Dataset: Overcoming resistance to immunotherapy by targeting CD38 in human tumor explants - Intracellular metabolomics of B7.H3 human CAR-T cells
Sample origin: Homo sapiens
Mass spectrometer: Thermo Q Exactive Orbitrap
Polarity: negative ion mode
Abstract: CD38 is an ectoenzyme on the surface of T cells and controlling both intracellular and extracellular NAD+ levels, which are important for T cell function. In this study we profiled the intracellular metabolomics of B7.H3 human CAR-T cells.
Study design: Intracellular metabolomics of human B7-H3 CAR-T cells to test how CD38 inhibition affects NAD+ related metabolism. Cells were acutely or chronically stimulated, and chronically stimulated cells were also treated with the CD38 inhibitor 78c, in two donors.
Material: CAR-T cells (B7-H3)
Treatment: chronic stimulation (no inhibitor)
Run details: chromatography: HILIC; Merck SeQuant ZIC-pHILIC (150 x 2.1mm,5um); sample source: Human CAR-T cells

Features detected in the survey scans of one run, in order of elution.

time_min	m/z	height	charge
0.41	202.073	3.5e5	-
0.41	138.031	3.4e5	-
0.41	123.020	3.3e5	-
0.41	186.078	3.2e5	-
0.41	187.062	3.2e5	-
0.41	173.047	3.1e5	-
0.41	121.041	3.1e5	-
0.41	216.089	3.1e5	-
0.41	178.062	3.0e5	-
0.41	160.051	2.9e5	-
0.41	97.041	2.9e5	-
0.41	146.036	2.9e5	-
0.41	138.067	2.9e5	-
0.41	126.031	2.7e5	-
0.41	214.073	2.7e5	-
0.41	139.051	2.7e5	-
0.41	96.009	2.7e5	-
0.41	153.030	2.6e5	-
0.41	172.063	2.4e5	-
0.41	135.020	2.4e5	-
0.41	173.083	2.4e5	-
0.41	100.004	2.4e5	-
0.41	114.019	2.4e5	-
0.41	127.051	2.3e5	-
0.41	198.078	2.2e5	-
0.41	162.031	2.2e5	-
0.41	201.078	2.2e5	-
0.41	184.062	2.2e5	-
0.41	176.046	2.2e5	-
0.41	177.042	2.2e5	-
0.41	151.051	2.2e5	-
0.41	144.057	2.2e5	-
0.41	188.057	2.1e5	-
0.41	200.094	2.1e5	-
0.41	135.056	2.0e5	-
0.41	139.015	2.0e5	-
0.41	133.041	1.9e5	-
0.41	135.031	1.9e5	-
0.41	112.015	1.9e5	-
0.41	127.015	1.9e5	-
0.41	203.057	1.8e5	-
0.51	100.985	9.7e5	-
0.79	109.040	1.8e6	-
0.79	145.052	1.3e6	-
0.79	132.056	1.1e6	-
0.79	121.052	1.0e6	-
0.79	83.025	9.5e5	-
0.79	122.036	8.6e5	-
0.79	148.051	8.5e5	-
0.79	163.062	8.4e5	-
0.79	136.051	8.1e5	-
0.79	134.036	8.1e5	-
0.79	131.036	7.3e5	-
0.79	116.928	7.0e5	-
0.79	82.041	5.8e5	-
0.79	124.051	5.2e5	-
0.79	175.062	4.9e5	-
0.79	120.056	4.6e5	-
0.79	133.052	4.5e5	-
0.79	157.052	4.5e5	-
0.79	171.067	4.4e5	-
0.79	179.057	4.4e5	-
0.79	108.020	4.3e5	-
0.79	150.067	4.3e5	-
0.79	111.020	4.0e5	-
0.79	107.025	3.9e5	-
0.79	125.035	3.9e5	-
0.79	118.041	3.9e5	-
0.79	159.067	3.6e5	-
0.79	110.036	3.5e5	-
0.79	97.040	3.4e5	-
0.79	147.067	3.2e5	-
0.79	149.047	3.1e5	-
0.79	92.025	3.1e5	-
0.79	161.047	3.1e5	-
0.79	152.046	3.0e5	-
0.79	162.067	3.0e5	-
0.79	113.035	2.9e5	-
0.79	177.078	2.9e5	-
0.79	202.073	2.9e5	-
0.79	189.078	2.8e5	-
0.79	166.062	2.8e5	-
0.79	140.046	2.6e5	-
0.79	137.035	2.6e5	-
0.79	150.031	2.2e5	-
0.79	130.041	2.2e5	-
0.79	186.078	2.2e5	-
0.79	121.040	2.2e5	-
0.79	164.046	2.1e5	-
0.79	172.063	2.1e5	-
0.79	173.047	2.1e5	-
0.79	173.083	2.1e5	-
0.79	138.067	2.0e5	-
0.79	138.031	2.0e5	-
0.79	187.062	2.0e5	-
0.79	184.062	1.9e5	-
0.79	191.057	1.9e5	-
0.79	139.051	1.9e5	-
0.79	200.094	1.8e5	-
0.81	95.980	8.9e5	-
0.89	100.985	9.9e5	-
0.89	96.977	6.0e5	-
1.07	232.924	6.4e5	-
1.13	145.052	1.9e6	-
1.13	83.025	1.5e6	-
1.13	136.051	1.4e6	-
1.13	121.052	1.4e6	-
1.13	122.036	1.4e6	-
1.13	148.051	1.4e6	-
1.13	163.062	1.3e6	-
1.13	132.056	1.3e6	-
1.13	134.036	1.2e6	1
1.13	131.036	1.0e6	-
1.13	124.051	8.6e5	-
1.13	175.062	8.3e5	-
1.13	91.030	8.0e5	-
1.13	120.056	7.7e5	-
1.13	118.041	7.2e5	-
1.13	157.052	6.9e5	-
1.13	179.057	6.8e5	-
1.13	150.067	6.8e5	-
1.13	171.067	6.7e5	-
1.13	82.041	6.6e5	-
1.13	125.035	6.5e5	-
1.13	95.025	6.5e5	-
1.13	107.025	6.3e5	-
1.13	159.067	6.2e5	-
1.13	111.020	6.2e5	-
1.13	108.020	5.9e5	-
1.13	147.067	5.7e5	-
1.13	162.067	5.6e5	-
1.13	133.052	5.5e5	-
1.13	177.078	5.5e5	-
1.13	161.047	5.3e5	-
1.13	149.047	5.3e5	-
1.13	152.046	5.3e5	-
1.13	110.036	5.2e5	-
1.13	166.062	5.0e5	-
1.13	137.035	4.9e5	-
1.13	97.040	4.8e5	-
1.13	189.078	4.8e5	-
1.13	113.035	4.7e5	-
1.13	138.067	4.5e5	-
1.13	202.073	4.3e5	-
1.13	121.040	4.1e5	-
1.13	92.025	4.1e5	-
1.13	130.041	4.1e5	-
1.13	164.046	4.0e5	-
1.13	138.031	3.8e5	-
1.13	150.031	3.8e5	-
1.13	119.025	3.7e5	-
1.13	186.078	3.6e5	-
1.13	187.062	3.6e5	-
1.13	123.020	3.5e5	-
1.13	193.073	3.5e5	-
1.13	173.047	3.3e5	-
1.13	139.051	3.3e5	-
1.13	160.051	3.2e5	-
1.13	126.031	3.2e5	-
1.13	105.046	3.2e5	-
1.13	135.067	3.1e5	-
1.13	127.051	3.1e5	-
1.13	146.036	3.1e5	-
1.13	216.089	3.0e5	-
1.13	191.057	3.0e5	-
1.13	178.062	3.0e5	-
1.13	146.072	3.0e5	-
1.13	190.073	2.9e5	-
1.13	172.063	2.9e5	-
1.13	177.041	2.8e5	-
1.13	200.094	2.8e5	-
1.13	134.072	2.8e5	-
1.13	225.089	2.8e5	-
1.13	173.083	2.7e5	-
1.13	160.063	2.7e5	-
1.13	135.031	2.7e5	-
1.13	112.015	2.6e5	-
1.13	151.051	2.5e5	-
1.13	201.078	2.5e5	-
1.13	153.030	2.5e5	-
1.13	205.073	2.4e5	-
1.13	198.078	2.4e5	-
1.13	135.056	2.3e5	-
1.13	144.056	2.3e5	-
1.13	214.073	2.3e5	-
1.13	141.030	2.2e5	-
1.13	108.056	2.2e5	-
1.13	96.009	2.2e5	-
1.13	184.062	2.2e5	-
1.13	188.057	2.1e5	-
1.13	164.083	2.1e5	-
1.13	112.040	2.1e5	-
1.13	137.047	2.1e5	-
1.13	135.020	2.1e5	-
1.13	165.078	2.1e5	-
1.13	176.046	1.9e5	-
1.13	149.035	1.9e5	-
1.13	115.051	1.9e5	-
1.13	228.089	1.9e5	-
1.15	100.985	9.4e5	-
1.40	147.068	2.0e6	-
1.40	124.051	2.0e6	-
1.40	83.025	1.9e6	-
1.40	150.067	1.9e6	-
1.40	130.041	1.8e6	-
1.40	179.057	1.7e6	-
1.40	162.067	1.6e6	-
1.40	189.078	1.6e6	-
1.40	177.078	1.5e6	-
1.40	202.073	1.5e6	-
1.40	149.047	1.5e6	-
1.40	186.078	1.5e6	-
1.40	161.047	1.4e6	-
1.40	125.035	1.4e6	-
1.40	108.020	1.4e6	-
1.40	119.025	1.4e6	-
1.40	107.025	1.3e6	-
1.40	232.924	1.3e6	-
1.40	187.062	1.2e6	-
1.40	152.046	1.2e6	-
1.40	123.056	1.2e6	-
1.40	91.030	1.2e6	-
1.40	111.020	1.2e6	-
1.40	172.063	1.2e6	-
1.40	164.046	1.2e6	-
1.40	166.062	1.2e6	-
1.40	95.025	1.1e6	-
1.40	137.035	1.1e6	-
1.40	82.041	1.1e6	-
1.40	160.052	1.1e6	-
1.40	216.089	1.1e6	-
1.40	110.036	1.1e6	-
1.40	121.041	1.1e6	-
1.40	105.046	1.1e6	-
1.40	173.083	1.0e6	-
1.40	198.078	1.0e6	-
1.40	138.067	1.0e6	-
1.40	200.094	9.9e5	-
1.40	173.047	9.8e5	-
1.40	214.073	9.6e5	-
1.40	150.031	9.4e5	-
1.40	113.035	9.0e5	-
1.40	178.062	8.9e5	-
1.40	146.036	8.9e5	-
1.40	191.057	8.9e5	-
1.40	123.020	8.6e5	-
1.40	201.078	8.0e5	-
1.40	184.063	7.9e5	-
1.40	158.047	7.9e5	-
1.40	144.057	7.9e5	-
1.40	133.041	7.5e5	-
1.40	138.031	7.4e5	-
1.40	139.051	7.2e5	-
1.40	92.025	7.2e5	-
1.40	97.041	7.0e5	-
1.40	127.051	7.0e5	-
1.40	228.089	6.9e5	-
1.40	120.020	6.8e5	-
1.40	135.056	6.5e5	-
1.40	126.031	6.5e5	-
1.40	108.057	6.5e5	-
1.40	135.031	6.3e5	-
1.40	177.042	6.2e5	-
1.40	134.072	6.1e5	-
1.40	151.051	6.0e5	-
1.40	99.020	5.9e5	-
1.40	98.025	5.9e5	-
1.40	200.058	5.9e5	-
1.40	176.046	5.8e5	-
1.40	162.031	5.8e5	-
1.40	159.031	5.7e5	-
1.40	185.083	5.6e5	-
1.40	210.078	5.5e5	-
1.40	117.020	5.4e5	-
1.40	135.020	5.4e5	-
1.40	203.057	5.2e5	-
1.40	111.056	5.1e5	-
1.40	148.062	5.1e5	-
1.40	116.025	5.0e5	-
1.40	147.031	5.0e5	-
1.40	165.041	4.9e5	-
1.40	153.030	4.8e5	-
1.40	167.057	4.8e5	-
1.40	164.083	4.5e5	-
1.40	196.063	4.5e5	-
1.40	212.094	4.4e5	-
1.40	223.073	4.3e5	-
1.40	112.040	4.2e5	-
1.40	112.015	4.1e5	-
1.40	155.036	4.0e5	-
1.40	189.042	3.9e5	-
1.40	185.047	3.8e5	-
1.40	114.019	3.7e5	-
1.40	188.094	3.6e5	-
1.40	199.062	3.6e5	-
1.40	96.009	3.6e5	-
1.40	158.036	3.5e5	-
1.40	182.047	3.4e5	-
1.40	292.891	3.4e5	-
1.40	110.025	3.3e5	-
1.40	139.015	3.2e5	-
1.40	242.104	3.1e5	-
1.40	115.051	3.1e5	-
1.40	310.902	3.0e5	-
1.40	100.004	3.0e5	-
1.40	126.019	2.9e5	-
1.40	213.078	2.9e5	-
1.40	90.010	2.7e5	-
1.40	151.026	2.6e5	-
1.40	174.042	2.6e5	-
1.40	212.058	2.5e5	-
1.40	215.057	2.5e5	-
1.40	208.073	2.5e5	-
1.40	228.053	2.1e5	-
1.40	186.042	2.1e5	-
1.40	178.026	2.1e5	-
1.40	82.030	1.8e5	-
1.56	887.565	7.4e5	1
1.56	465.304	2.8e5	1
1.56	834.529	2.4e5	1
1.56	911.567	2.4e5	1
1.58	205.073	2.0e6	-
1.58	144.056	2.0e6	-
1.58	173.047	2.0e6	-
1.58	111.020	2.0e6	-
1.58	110.036	1.9e6	-
1.58	225.089	1.9e6	-
1.58	146.036	1.9e6	-
1.58	201.078	1.9e6	-
1.58	82.041	1.8e6	-
1.58	95.025	1.8e6	-
1.58	184.062	1.8e6	-
1.58	138.031	1.8e6	-
1.58	154.947	1.7e6	-
1.58	105.046	1.7e6	-
1.58	146.072	1.7e6	-
1.58	123.020	1.7e6	-
1.58	139.051	1.6e6	-
1.58	120.020	1.6e6	-
1.58	176.046	1.6e6	-
1.58	158.047	1.6e6	-
1.58	113.035	1.5e6	-
1.58	135.056	1.4e6	-
1.58	177.041	1.4e6	-
1.58	210.078	1.4e6	-
1.58	135.031	1.4e6	-
1.58	185.083	1.3e6	-
1.58	200.057	1.3e6	-
1.58	203.057	1.3e6	-
1.58	97.040	1.2e6	-
1.58	116.025	1.2e6	-
1.58	162.031	1.2e6	-
1.58	117.020	1.2e6	-
1.58	92.025	1.1e6	-
1.58	196.062	1.1e6	-
1.58	98.024	1.1e6	-
1.58	159.031	1.1e6	-
1.58	223.073	1.0e6	-
1.58	199.062	9.8e5	-
1.58	292.891	9.7e5	-
1.58	111.056	9.6e5	-
1.58	158.036	9.5e5	-
1.58	99.020	9.1e5	-
1.58	114.019	8.5e5	-
1.58	81.046	8.5e5	-
1.58	167.057	8.4e5	-
1.58	185.047	8.3e5	-
1.58	112.040	7.6e5	-
1.58	139.015	7.1e5	-
1.58	110.024	7.0e5	-
1.58	215.057	6.9e5	-
1.58	182.047	6.8e5	-
1.58	112.015	6.7e5	-
1.58	90.009	6.0e5	-
1.58	96.009	5.9e5	-
1.58	213.078	5.8e5	-
1.58	86.025	5.3e5	-
1.58	178.026	5.1e5	-
1.58	173.957	5.1e5	-
1.58	201.041	4.7e5	-
1.58	144.020	4.6e5	-
1.58	138.019	4.1e5	-
1.58	88.004	3.9e5	-
1.58	194.939	3.9e5	-
1.58	128.035	3.8e5	-
1.58	112.999	3.3e5	-
1.60	883.537	6.4e5	1
1.60	773.537	4.7e5	-
1.60	747.518	4.2e5	-
1.60	861.554	3.6e5	1
1.60	855.598	3.0e5	1
1.60	836.548	2.8e5	1
1.60	810.531	2.6e5	1
1.60	812.547	2.5e5	-
1.60	772.531	2.4e5	-
1.60	865.505	2.3e5	1
1.60	489.277	2.2e5	-
1.60	853.583	1.9e5	-
1.62	421.226	1.6e6	1
1.62	820.573	1.5e6	-
